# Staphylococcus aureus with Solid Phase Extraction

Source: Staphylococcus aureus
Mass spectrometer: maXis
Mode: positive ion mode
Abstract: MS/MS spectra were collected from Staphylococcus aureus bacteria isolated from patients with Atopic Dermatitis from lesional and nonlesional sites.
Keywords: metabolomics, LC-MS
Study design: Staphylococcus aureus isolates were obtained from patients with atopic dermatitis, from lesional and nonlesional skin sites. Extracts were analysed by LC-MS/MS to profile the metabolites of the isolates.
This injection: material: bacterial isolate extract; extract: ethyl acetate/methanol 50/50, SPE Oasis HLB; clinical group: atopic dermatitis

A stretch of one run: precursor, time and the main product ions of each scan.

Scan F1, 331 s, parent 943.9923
943.9884;100%
164.9265;12%
831.0263;10%
835.0610;10%
816.9808;7%
569.1329;7%
722.9158;7%
451.9539;7%
903.9286;7%
532.8964;6%
874.9158;6%
274.7801;4%
240.8383;4%
862.9718;2%

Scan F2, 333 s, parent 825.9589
825.9542;100%
583.8746;14%
541.0610;13%
467.9427;11%
567.9420;11%
280.8843;11%
197.0458;10%
256.9611;10%
473.1933;10%
694.9507;10%
784.8416;10%
274.9709;9%
783.0794;9%
264.8795;9%
282.8160;9%
743.1212;8%
781.0956;8%
357.9077;7%
583.9175;7%
706.9648;6%
461.1880;5%
695.0132;4%
772.7735;4%

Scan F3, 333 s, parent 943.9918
943.9866;100%
363.2020;11%
273.0548;9%
226.9607;8%
243.0698;8%
904.9071;8%
750.2109;7%
337.1589;7%
718.6956;7%
843.9783;7%
897.0590;7%
278.9416;7%
631.8644;7%
927.6307;7%
662.8391;6%
276.8857;6%
629.2632;6%
860.9112;6%
901.0414;5%
926.2314;5%
492.0969;5%
684.5297;5%
917.9050;3%

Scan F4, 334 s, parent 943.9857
565.9641;100%
468.7715;93%
554.8765;62%
459.7082;58%
921.9728;56%
928.1131;56%
652.1046;49%
694.9042;42%
712.0638;42%
464.8312;27%

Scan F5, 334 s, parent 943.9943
943.9919;100%
706.4105;7%
373.8875;7%
609.0154;7%
885.0593;7%
662.9957;6%
443.9044;5%
827.6151;5%
908.9874;5%
437.2117;4%
597.0378;4%
797.3693;4%
820.8883;4%
883.1236;4%
941.8862;3%
137.0072;3%
799.7635;3%
874.9752;2%
922.0024;1%

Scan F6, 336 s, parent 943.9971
943.9853;100%
493.2101;17%
396.0643;16%
720.9623;15%
815.0597;12%
380.8845;9%
716.4145;8%
887.0445;6%

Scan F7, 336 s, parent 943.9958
612.9932;100%
833.5005;96%
250.1183;86%
848.9110;84%
669.0896;81%
314.9855;75%
761.9929;70%
770.7932;56%
402.7931;51%
935.0044;51%
692.5466;28%

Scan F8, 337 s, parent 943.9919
943.9981;100%
538.4893;11%
447.2022;10%
601.0190;9%
580.9255;6%
809.3826;5%
771.1936;5%
522.8926;4%
772.4636;4%
925.7491;4%
421.0247;3%

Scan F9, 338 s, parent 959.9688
959.9739;100%
461.2129;29%
372.9242;25%
222.9598;25%
883.2262;25%
526.7305;16%
233.9268;15%
689.9808;15%
675.0006;14%
567.0504;12%
957.9822;10%
568.5971;4%

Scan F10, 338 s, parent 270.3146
270.3120;100%
123.1102;16%
162.0035;10%
245.1477;10%
252.1644;9%
134.9978;9%
207.2055;9%
225.2280;8%
137.1338;7%
142.9483;7%
121.1014;6%
208.0982;6%
127.0610;5%

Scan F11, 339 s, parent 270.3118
270.3152;100%
95.0796;25%
207.2074;20%
237.1147;15%
211.1011;14%
245.9694;13%

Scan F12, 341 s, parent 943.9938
943.9841;100%
431.7396;10%
521.1545;8%
595.1221;8%
919.0474;7%
569.6199;6%
842.1427;6%
254.9226;3%

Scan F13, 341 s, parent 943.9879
943.9909;100%
230.9628;13%
472.8147;7%
305.1730;5%
518.7402;5%
883.9973;4%
920.0255;2%

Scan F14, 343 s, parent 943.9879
943.9935;100%
575.1943;24%
313.2350;24%
327.0970;20%
885.9381;18%
172.9718;18%
603.0471;16%
615.6226;13%
565.9766;6%
815.0187;6%
895.2720;6%

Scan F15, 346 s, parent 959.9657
959.9744;100%
80.9530;19%
883.0068;17%
587.0634;16%
803.6585;14%
958.0082;13%
209.1066;13%
337.2462;12%
244.0819;11%
275.0822;11%
784.4254;11%
539.2497;10%
841.4095;10%
914.1937;10%
497.0246;10%
658.0256;9%
899.0156;8%
548.8477;6%
319.6886;5%
413.7198;5%
914.9001;5%
674.9609;4%

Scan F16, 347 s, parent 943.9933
943.9926;100%
274.9258;14%
900.0364;13%
498.2595;13%
277.7071;11%
196.9976;10%
941.2363;10%
816.0456;9%
883.0560;8%
804.9743;5%

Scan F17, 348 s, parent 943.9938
943.9938;100%
822.3998;10%
178.0584;9%
738.7892;9%
258.9267;8%
762.4726;8%
387.0704;8%
879.4174;8%
571.8665;7%
883.1439;7%
940.1546;7%
941.9568;6%
643.0974;6%
641.0387;6%
816.4562;6%
906.9623;6%
520.8336;5%
873.7765;5%

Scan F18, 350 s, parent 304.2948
220.8865;100%
213.2269;96%
91.0527;89%
239.9225;66%
263.1986;53%
257.9980;48%
265.1034;48%
262.1190;43%
165.0653;36%

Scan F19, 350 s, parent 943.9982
943.9924;100%
261.1401;24%
327.2141;22%
508.8505;12%
840.9269;10%
549.9448;9%
900.8861;9%
759.9852;8%
922.0372;6%
910.0475;5%

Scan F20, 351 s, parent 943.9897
943.9843;100%
207.0994;7%
903.0555;7%
499.1907;6%
851.0034;6%
877.0078;6%
318.9910;5%
568.7248;4%
717.3016;4%
306.2241;4%
644.0203;3%

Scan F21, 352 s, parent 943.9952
944.0024;100%
226.9991;24%
922.0237;20%
178.9147;15%
831.4883;15%
316.8264;12%
906.1454;12%
885.0428;11%
860.9058;11%
647.7863;8%
441.9843;8%
682.0641;5%

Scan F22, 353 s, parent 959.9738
959.9705;100%
957.9887;18%
280.1911;15%
958.0698;13%
812.8367;12%
381.1676;11%
534.7563;11%
784.9993;8%
426.7814;8%
799.0723;7%
935.9474;7%
373.9021;7%
456.7988;6%
839.8289;6%
629.6124;5%
600.0173;5%
296.9911;4%
288.8034;4%
785.7359;3%

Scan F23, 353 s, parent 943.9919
943.9830;100%
369.7960;16%
409.1455;9%
631.0783;9%
657.9489;9%
885.0162;7%
580.9424;5%

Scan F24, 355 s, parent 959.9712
959.9617;100%
641.9308;21%
480.5032;19%
433.7863;15%
186.1153;15%
177.0184;14%
384.2284;13%
459.1136;12%
508.8514;12%
918.0103;12%
750.5869;11%
957.9891;9%

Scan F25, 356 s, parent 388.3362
269.2500;100%
270.2516;50%
129.0597;40%
318.9747;27%
350.8383;26%
327.2076;15%
273.2505;14%
386.3282;14%
270.8096;10%

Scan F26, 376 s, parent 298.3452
298.3441;100%
257.2436;11%
257.1991;5%
166.0947;5%
181.0179;5%
293.0052;5%
147.0592;5%
159.2012;4%
171.0548;3%
239.2264;3%
239.1321;3%
238.8044;2%
160.9672;2%
108.0865;2%
221.1566;2%

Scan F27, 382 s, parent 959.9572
959.9624;100%
671.0253;16%
836.6689;12%
833.8199;12%
368.3618;11%
834.8143;11%
875.0307;10%
243.0177;9%
899.9869;9%
813.7977;9%
925.1211;7%
494.1891;7%
539.2626;7%
621.9978;6%
709.3253;6%
653.6115;4%

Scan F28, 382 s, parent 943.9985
943.9935;100%
200.0985;27%
908.9702;23%
344.1345;20%
892.1477;12%
832.6075;9%
897.7138;9%
897.1998;8%
900.1088;7%
897.0017;6%

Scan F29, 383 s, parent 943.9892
943.9903;100%
286.8845;22%
285.1106;20%
300.8806;15%
624.8491;13%
373.1385;10%
940.4681;9%
644.0095;7%
814.0645;7%

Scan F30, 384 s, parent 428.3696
309.2729;100%
428.3660;77%
310.2873;66%
135.1138;21%
382.7965;19%
385.1755;19%
311.2776;16%
102.0887;13%
347.1375;11%
292.9629;10%
310.1273;10%
97.1002;8%
308.7668;4%

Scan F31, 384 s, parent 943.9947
944.0018;100%
557.0870;23%
587.5494;18%
198.9714;14%
708.9152;14%
694.6760;13%
904.7616;10%
796.4636;5%

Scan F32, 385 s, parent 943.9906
943.9937;100%
571.7225;20%
801.9959;19%
942.3796;15%
399.0406;13%
527.0014;12%
852.5632;10%
565.0731;10%
903.0184;10%
536.7557;9%
864.5055;7%
902.8227;7%
623.2396;6%
918.3225;5%

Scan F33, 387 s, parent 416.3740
297.2752;100%
416.3712;76%
298.2807;35%
231.0550;15%
299.2823;12%
320.9568;12%
107.9641;4%
357.7944;4%

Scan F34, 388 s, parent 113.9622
113.9681;100%
113.9566;81%
114.0910;79%
114.0266;53%

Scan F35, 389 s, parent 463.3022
337.1444;100%
251.0828;92%
359.2336;90%
247.1294;88%
223.9734;86%
240.9860;71%
377.1821;66%
378.1800;61%
181.0290;41%
218.0694;19%

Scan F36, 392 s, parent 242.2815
242.2834;100%
107.0810;14%

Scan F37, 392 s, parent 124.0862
124.0847;100%
123.0364;13%

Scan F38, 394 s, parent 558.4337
283.2634;100%
201.1125;97%
91.9633;27%
203.1208;21%
173.0807;17%
327.0049;17%
176.9801;16%
284.2599;16%
463.1194;14%
239.0852;13%
470.0798;13%
498.8987;13%
433.0988;11%
258.0378;10%
478.1320;9%
284.2206;8%

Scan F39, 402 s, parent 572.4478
283.2629;100%
572.4548;94%
215.1248;56%
284.2624;11%
216.1311;7%
327.2769;6%
395.1830;6%
107.0817;6%
567.4712;5%
285.2712;5%
459.0190;5%
299.2504;4%
511.0158;4%
117.0919;3%
133.0797;3%
510.3057;3%
215.2525;3%
197.1114;3%
215.1842;2%

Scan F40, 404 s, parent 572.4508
572.4479;100%
215.1232;71%
283.2603;59%
284.2623;16%
323.9600;10%
216.1324;9%
285.2650;9%
287.1528;8%
570.1964;8%
509.0106;7%
201.1189;6%
222.9055;5%
564.6324;4%
552.5354;4%
284.7712;2%

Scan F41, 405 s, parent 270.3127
270.3110;100%
229.2179;8%
163.0954;6%
139.0717;5%
154.0784;5%

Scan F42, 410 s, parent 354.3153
331.3032;100%
133.0887;87%
99.0615;82%
221.1579;79%
317.2122;65%
216.9190;61%
230.1400;56%
294.9871;55%
142.9418;40%
331.6758;23%

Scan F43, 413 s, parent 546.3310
487.2979;100%
375.1670;82%
263.0480;33%
319.1065;24%
544.4556;16%
216.1356;15%
82.9435;12%
431.2300;11%
412.9548;10%
432.2402;9%
487.2418;9%
489.3154;9%
488.2869;8%
376.1727;7%
320.1081;6%
543.4680;6%
509.2738;6%
311.3008;6%
490.2791;5%
487.1598;5%

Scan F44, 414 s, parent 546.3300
487.2962;100%
375.1693;84%
488.2968;56%
319.1079;46%
489.3054;29%
431.2365;25%
263.0372;24%
246.0354;18%
377.1715;17%
453.1880;17%
487.2273;16%
373.2133;15%
376.1654;14%
509.2694;13%
431.2087;13%
159.0624;12%
544.4169;12%
320.1203;11%
264.0359;7%

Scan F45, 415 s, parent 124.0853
124.0849;100%
123.1143;12%
124.0342;11%
123.9580;6%
124.1095;3%

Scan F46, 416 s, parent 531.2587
531.2604;100%
487.2930;28%
394.4120;23%
319.1135;23%
464.9680;21%
475.2454;21%
191.0806;18%
515.2143;18%
476.7410;16%
456.8449;15%
376.1008;15%
418.8119;15%
517.2439;15%
202.1464;14%
487.2194;13%
375.1772;10%
495.0337;6%
311.2846;5%

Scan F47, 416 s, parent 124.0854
124.0863;100%
124.0373;15%
123.9900;11%
123.0917;8%

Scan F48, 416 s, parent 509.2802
509.2839;100%
507.3271;18%
454.2182;15%
397.1327;13%
504.7772;12%
130.9982;12%
310.8503;7%
471.1263;7%

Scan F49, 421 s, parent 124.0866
124.0850;100%
99.9463;7%

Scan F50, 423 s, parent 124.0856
124.0867;100%
123.0837;14%

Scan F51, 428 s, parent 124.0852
124.0844;100%
115.9600;9%
